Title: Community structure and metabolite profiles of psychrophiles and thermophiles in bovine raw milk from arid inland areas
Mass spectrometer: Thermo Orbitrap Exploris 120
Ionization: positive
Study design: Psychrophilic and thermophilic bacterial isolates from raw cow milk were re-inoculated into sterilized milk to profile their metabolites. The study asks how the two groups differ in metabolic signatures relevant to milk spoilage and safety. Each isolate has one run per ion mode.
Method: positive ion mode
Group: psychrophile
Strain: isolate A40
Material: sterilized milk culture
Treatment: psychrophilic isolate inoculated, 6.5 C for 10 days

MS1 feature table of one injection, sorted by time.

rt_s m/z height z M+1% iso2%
237 259.3809 4.9e4 - - -
239 230.1403 3.8e4 - - -
239 416.2498 5.5e4 - - -
239 570.8259 5.0e4 2 64 -
239 608.3865 1.5e5 1 34 -
239 380.8865 1.1e5 3 74 -
239 314.1756 5.2e4 - - -
240 155.1182 3.9e4 - - -
240 281.1964 1.0e5 - - -
240 295.1966 6.3e4 2 36 -
240 428.2287 5.6e4 - - -
241 102.0340 2.2e5 - - -
241 303.1786 6.2e4 - - -
242 298.0904 1.9e5 1 16 -
242 258.0978 1.1e5 - - -
242 652.4128 9.2e4 1 30 -
242 185.1150 7.3e4 - - -
242 308.8774 7.2e4 3 54 -
242 588.4108 2.7e5 1 30 6
242 283.7180 2.0e5 2 32 -
242 566.4288 2.6e5 1 32 7
242 213.1029 4.4e4 - - -
243 379.2285 9.4e4 2 47 -
243 212.1650 4.2e4 - - -
243 235.1546 3.8e4 - - -
243 237.1701 2.3e5 1 13 -
243 259.1521 1.2e5 - - -
243 315.8162 5.4e4 - - -
243 254.1967 3.7e4 - - -
244 376.7572 1.7e5 2 45 -
244 460.2551 1.5e5 1 32 -
244 460.2761 5.0e4 - - -
244 348.7230 4.5e4 - - -
244 357.2365 6.5e4 2 38 -
244 110.0086 4.4e4 - - -
244 267.7850 2.2e5 - - -
244 258.9797 1.5e5 - - -
244 268.1862 8.0e4 - - -
245 181.1015 1.5e5 1 15 -
245 354.7441 5.5e4 2 59 -
